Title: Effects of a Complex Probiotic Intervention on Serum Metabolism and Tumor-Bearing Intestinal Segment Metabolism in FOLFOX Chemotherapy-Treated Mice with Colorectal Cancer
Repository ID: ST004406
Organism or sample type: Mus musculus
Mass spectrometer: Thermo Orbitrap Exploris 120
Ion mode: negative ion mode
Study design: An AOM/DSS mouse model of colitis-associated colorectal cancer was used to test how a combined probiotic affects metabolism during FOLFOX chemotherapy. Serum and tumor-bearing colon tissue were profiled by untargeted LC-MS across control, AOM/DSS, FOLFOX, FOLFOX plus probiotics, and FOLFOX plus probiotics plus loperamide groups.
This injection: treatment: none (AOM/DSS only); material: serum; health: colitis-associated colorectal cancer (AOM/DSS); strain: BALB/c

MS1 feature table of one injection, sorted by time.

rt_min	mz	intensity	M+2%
3.43	129.019	9.9e4	-
3.44	368.975	1.0e6	-
3.44	704.915	4.1e5	-
3.44	610.933	2.7e5	-
3.44	101.980	2.6e5	-
3.44	663.914	2.1e5	-
3.44	556.942	1.8e5	-
3.44	810.881	1.5e5	-
3.44	683.911	1.5e5	-
3.44	182.988	1.5e5	-
3.44	757.898	1.5e5	-
3.44	826.911	1.4e5	-
3.44	724.913	1.4e5	-
3.44	769.878	1.2e5	-
3.44	191.019	1.2e5	-
3.44	933.884	1.2e5	-
3.44	182.031	1.2e5	-
3.44	789.875	8.4e4	-
3.44	777.895	8.1e4	-
3.44	736.894	8.1e4	-
3.44	672.432	7.9e4	-
3.44	611.434	6.9e4	-
3.45	286.972	6.0e5	-
3.45	516.949	5.6e5	-
3.45	622.913	3.0e5	-
3.45	112.985	2.3e5	-
3.45	675.895	1.3e5	-
3.45	589.928	1.3e5	-
3.45	744.908	1.1e5	-
3.45	695.892	1.1e5	-
3.45	781.859	9.3e4	-
3.45	100.985	8.6e4	-
3.45	157.970	7.4e4	-
3.45	863.863	6.0e4	-
3.45	969.826	5.5e4	-
3.45	267.232	5.5e4	-
3.46	220.118	1.2e6	-
3.46	146.082	5.2e5	-
3.46	434.947	4.0e5	-
3.46	204.970	3.6e5	-
3.46	352.944	2.8e5	-
3.46	347.032	2.1e5	-
3.46	219.174	1.8e5	-
3.46	302.121	1.8e5	-
3.46	183.027	1.8e5	-
3.46	270.941	1.6e5	-
3.46	474.939	1.5e5	-
3.46	540.911	1.3e5	-
3.46	654.092	9.4e4	-
3.46	581.912	9.1e4	-
3.46	310.933	8.9e4	-
3.46	548.927	8.1e4	-
3.46	748.874	7.2e4	-
3.46	344.956	5.5e4	-
3.46	458.908	5.4e4	-
3.46	752.838	5.2e4	-
3.46	560.907	5.1e4	-
3.46	507.925	4.2e4	-
3.46	570.433	4.2e4	-
3.47	156.990	2.1e5	-
3.47	728.877	1.5e5	-
3.47	392.936	1.2e5	-
3.47	646.874	9.4e4	-
3.47	148.969	7.9e4	-
3.47	634.894	7.8e4	-
3.47	687.875	6.6e4	-
3.47	684.413	6.0e4	-
3.47	218.005	5.3e4	-
3.47	940.806	5.2e4	-
3.47	858.802	5.0e4	-
3.47	254.219	4.9e4	-
3.47	126.904	4.7e4	-
3.47	328.235	4.2e4	-
3.47	1001.803	4.2e4	-
3.47	498.900	3.9e4	-
3.47	115.039	3.6e4	-
3.47	134.865	3.2e4	-
3.47	604.864	2.6e4	-
3.48	528.930	1.1e5	-
3.48	642.910	1.1e5	-
3.48	216.087	9.0e4	-
3.48	601.907	7.4e4	-
3.48	114.055	7.2e4	-
3.48	188.938	5.7e4	-
3.48	654.890	5.1e4	-
3.48	631.431	4.6e4	-
3.48	740.858	4.4e4	-
3.48	793.839	4.2e4	-
3.48	699.857	3.8e4	-
3.48	203.022	2.9e4	-
3.50	875.843	6.2e4	-
3.50	707.871	5.2e4	-
3.50	664.416	3.7e4	-
3.50	111.019	3.6e4	-
3.50	149.045	3.2e4	-
3.50	964.766	3.1e4	-
3.50	759.385	2.4e4	-
3.51	304.235	9.0e4	-
3.51	846.823	3.8e4	-
3.51	281.255	2.3e4	-
3.51	177.030	2.2e4	-
3.52	286.059	1.2e6	-
3.52	239.076	3.1e5	-
3.52	368.062	2.8e5	-
3.52	220.178	2.6e4	-
3.52	255.214	2.2e4	-
3.53	173.081	1.1e5	-
3.53	173.092	7.9e4	-
3.54	121.029	4.0e5	-
3.54	341.107	3.6e5	-
3.54	249.996	3.6e5	-
3.54	404.103	1.4e5	-
3.54	393.083	1.3e5	-
3.54	401.128	9.8e4	-
3.54	411.093	3.6e4	-
3.54	259.129	3.0e4	-
3.54	392.087	2.9e4	-
3.54	679.918	2.3e4	-
3.56	617.958	2.1e4	-
3.57	158.043	2.3e4	-
3.60	224.022	1.7e5	-
3.60	217.118	6.3e4	-
3.60	147.962	4.1e4	-
3.60	970.477	3.7e4	-
3.60	495.963	3.3e4	-
3.60	577.968	2.8e4	-
3.61	225.064	1.4e5	-
3.61	299.100	1.4e5	-
3.61	971.484	5.7e4	-
3.61	173.008	4.9e4	-
3.61	614.928	4.0e4	-
3.61	162.939	3.3e4	-
3.61	696.929	2.8e4	-
3.61	266.088	2.7e4	-
3.61	532.925	2.3e4	-
3.62	630.958	4.2e4	-
3.62	524.994	2.4e4	-
3.62	634.031	2.2e4	-
3.64	108.093	5.5e4	-
3.64	568.975	2.1e4	-
3.65	657.319	8.4e4	-
3.65	150.030	7.7e4	-
3.65	919.456	2.5e4	-
3.65	458.188	2.2e4	-
3.66	345.068	3.1e4	-
3.68	145.061	1.5e6	-
3.68	313.930	4.5e4	-
3.68	165.005	3.4e4	-
3.68	765.025	2.9e4	-
3.68	677.013	2.8e4	-
3.68	187.060	2.1e4	-
3.68	637.078	2.1e4	-
3.69	115.003	5.3e5	-
3.69	661.039	7.7e4	-
3.69	579.037	7.1e4	-
3.69	577.057	5.6e4	-
3.69	683.021	4.8e4	-
3.69	601.019	4.4e4	-
3.69	743.042	3.7e4	-
3.69	442.157	2.2e4	-
3.69	616.992	2.1e4	-
3.69	706.982	2.1e4	-
3.70	413.052	1.1e5	-
3.70	495.055	8.9e4	-
3.70	331.049	7.3e4	-
3.70	497.034	3.8e4	-
3.70	371.041	3.8e4	-
3.70	747.087	3.3e4	-
3.70	519.015	3.3e4	-
3.70	665.084	2.6e4	-
3.70	453.044	2.3e4	-
3.70	267.072	2.1e4	-
3.70	289.038	2.1e4	-
3.72	249.046	9.0e4	-
3.72	473.073	8.4e4	-
3.72	391.070	8.2e4	-
3.72	477.117	4.7e4	-
3.72	309.067	4.6e4	-
3.72	559.120	4.4e4	-
3.72	395.115	3.2e4	-
3.72	663.105	2.8e4	-
3.72	641.124	2.8e4	-
3.72	167.931	2.6e4	-
3.72	429.025	2.6e4	-
3.74	227.064	2.6e5	-
3.74	215.032	1.2e5	-
3.74	566.169	7.8e4	-
3.74	586.085	6.8e4	-
3.74	506.148	6.7e4	-
3.74	487.176	6.6e4	-
3.74	668.087	5.4e4	-
3.74	249.015	5.2e4	-
3.74	281.239	5.2e4	-
3.74	648.172	5.1e4	-
3.74	672.133	4.8e4	-
3.74	588.150	4.1e4	-
3.74	750.090	3.5e4	-
3.74	563.009	3.1e4	-
3.74	292.015	2.9e4	-
3.74	245.113	2.1e4	-
3.75	89.024	1.7e6	-
3.75	573.217	1.3e6	-
3.75	284.097	9.0e5	-
3.75	402.163	8.3e5	-
3.75	298.113	6.9e5	-
3.75	101.024	5.6e5	-
3.75	127.051	5.3e5	-
3.75	253.008	4.7e5	-
3.75	319.089	4.7e5	-
3.75	182.021	4.7e5	-
3.75	398.118	4.6e5	-
3.75	595.199	3.3e5	-
3.75	195.050	2.6e5	-
3.75	116.071	2.5e5	-
3.75	74.024	2.3e5	-
3.75	128.035	2.3e5	-
3.75	154.061	1.8e5	-
3.75	135.029	1.8e5	-
3.75	103.040	1.8e5	-
3.75	88.040	1.6e5	-
3.75	677.201	1.5e5	-
3.75	480.121	1.5e5	-
3.75	164.038	1.5e5	-
3.75	123.901	1.4e5	-
3.75	257.042	1.3e5	-
3.75	146.059	1.3e5	-
3.75	274.990	1.1e5	-
3.75	399.003	1.0e5	-
3.75	78.959	9.8e4	-
3.75	338.097	9.2e4	-
3.75	339.056	9.0e4	-
3.75	400.097	8.4e4	-
3.75	173.092	7.9e4	-
3.75	375.152	7.7e4	-
3.75	94.980	7.6e4	-
3.75	311.108	7.5e4	-
3.75	484.166	7.1e4	-
3.75	162.048	7.0e4	-
3.75	344.100	6.9e4	-
3.75	279.024	6.9e4	-
3.75	420.101	6.8e4	-
3.75	129.019	6.7e4	-
3.75	71.013	6.5e4	-
3.75	125.900	6.5e4	-
3.75	191.019	6.4e4	-
3.75	317.001	6.1e4	-
3.75	87.008	5.8e4	-
3.75	283.028	5.5e4	-
3.75	200.032	5.5e4	-
3.75	221.154	5.5e4	-
3.75	142.998	5.4e4	-
3.75	90.009	5.3e4	-
3.75	163.024	5.3e4	-
3.75	98.024	5.2e4	-
3.75	562.124	5.1e4	-
3.75	173.008	4.6e4	-
3.75	75.008	4.5e4	-
3.75	248.972	4.5e4	-
3.75	151.060	4.3e4	-
3.75	256.979	4.2e4	-
3.75	115.040	4.2e4	-
3.75	207.003	4.1e4	-
3.75	111.019	4.1e4	-
3.75	199.169	4.1e4	-
3.75	234.998	4.0e4	-
3.75	203.093	3.8e4	-
3.75	116.035	3.8e4	-
3.75	125.024	3.7e4	-
3.75	129.055	3.7e4	-
3.75	188.103	3.7e4	-
3.75	109.040	3.7e4	-
3.75	203.103	3.6e4	-
3.75	112.040	3.5e4	-
3.75	133.106	3.5e4	-
3.75	162.982	3.4e4	-
3.75	360.068	3.1e4	-
3.75	257.938	3.0e4	-
3.75	204.077	2.8e4	-
3.75	97.029	2.8e4	-
3.75	424.145	2.8e4	-
3.75	329.085	2.6e4	-
3.75	170.045	2.6e4	-
3.75	177.040	2.5e4	-
3.75	159.029	2.4e4	-
3.75	199.133	2.4e4	-
3.75	352.211	2.2e4	-
3.75	207.050	2.2e4	-
3.75	209.045	2.1e4	-
3.76	313.111	1.7e6	-
3.76	318.094	1.3e6	-
3.76	171.005	1.3e6	-
3.76	302.100	1.1e6	-
3.76	272.085	1.0e6	-
3.76	256.094	1.0e6	-
3.76	73.029	9.7e5	-
3.76	210.053	8.2e5	-
3.76	428.107	7.7e5	-
3.76	193.034	7.3e5	-
3.76	131.046	5.7e5	-
3.76	99.008	4.9e5	-
3.76	228.063	4.8e5	-
3.76	286.101	4.3e5	-
3.76	197.021	4.1e5	-
3.76	131.034	4.0e5	-
3.76	374.120	3.0e5	-
3.76	103.003	2.9e5	-
3.76	299.096	2.6e5	-
3.76	203.028	2.6e5	-
3.76	253.216	2.5e5	-
3.76	167.043	2.5e5	-
3.76	187.108	2.2e5	-
3.76	77.054	2.1e5	-
3.76	201.025	1.8e5	-
3.76	192.987	1.7e5	-
3.76	597.178	1.5e5	-
3.76	657.199	1.3e5	-
3.76	285.069	1.3e5	-
3.76	112.051	1.3e5	-
3.76	231.058	1.3e5	-
3.76	245.074	1.2e5	-
3.76	559.201	1.2e5	-
3.76	133.014	1.1e5	-
3.76	113.024	1.1e5	-
3.76	168.077	1.0e5	-
3.76	361.136	9.6e4	-
3.76	112.985	9.5e4	-
3.76	78.957	9.3e4	-
3.76	114.055	9.2e4	-
3.76	120.038	9.2e4	-
3.76	227.200	8.6e4	-
3.76	165.040	8.1e4	-
3.76	224.068	8.0e4	-
3.76	478.105	7.0e4	-
3.76	113.035	6.2e4	-
3.76	388.147	6.2e4	-
3.76	152.995	5.6e4	-
3.76	249.024	5.3e4	-
3.76	85.029	4.9e4	-
3.76	102.056	4.9e4	-
3.76	322.111	4.8e4	-
3.76	259.090	4.4e4	-
3.76	332.088	4.2e4	-
3.76	241.043	3.8e4	-
3.76	563.171	3.4e4	-
3.76	299.258	3.3e4	-
3.76	87.045	3.1e4	-
3.76	105.019	3.0e4	-
3.76	114.019	2.9e4	-
3.76	229.043	2.7e4	-
3.76	144.027	2.6e4	-
3.76	143.107	2.5e4	-
3.76	155.034	2.5e4	-
3.76	160.061	2.4e4	-
3.76	143.071	2.3e4	-
3.76	149.944	2.1e4	-
3.76	155.045	2.1e4	-
3.76	110.024	2.1e4	-
3.77	189.012	5.1e5	-
3.77	200.055	1.9e5	-
3.77	284.089	1.2e5	-
3.77	258.069	7.0e4	-
3.77	236.104	6.5e4	-
3.77	481.006	6.3e4	-
3.77	278.012	5.2e4	-
3.77	139.001	5.1e4	-
3.77	206.021	4.8e4	-
3.77	304.079	4.7e4	-
3.77	504.082	4.3e4	-
3.77	138.980	4.1e4	-
3.77	174.992	3.4e4	-
3.77	231.035	3.2e4	-
3.77	246.012	2.1e4	-
3.78	188.056	6.0e5	-
3.78	201.996	2.5e5	-
3.78	216.023	2.3e5	-
3.78	186.037	4.2e4	-
3.78	239.039	4.1e4	-
3.80	121.032	5.4e5	-
3.80	425.122	5.6e4	-
3.80	221.003	3.5e4	-
3.80	495.055	3.5e4	-
3.80	147.962	3.4e4	-
3.80	236.004	2.7e4	-
3.80	579.037	2.6e4	-
3.80	320.046	2.2e4	-
3.80	450.978	2.1e4	-
3.81	214.048	8.3e5	-
3.81	142.050	6.5e4	-
3.81	299.025	5.2e4	-
3.81	378.054	3.6e4	-
3.81	532.981	2.1e4	-
3.82	296.051	4.6e4	-
3.83	174.040	7.3e5	-
3.83	442.078	2.3e4	-
3.85	404.103	1.7e5	-
3.85	401.129	4.3e4	-
3.85	342.138	4.1e4	-
3.85	196.069	3.1e4	-
3.85	278.072	2.9e4	-
3.85	360.075	2.4e4	-
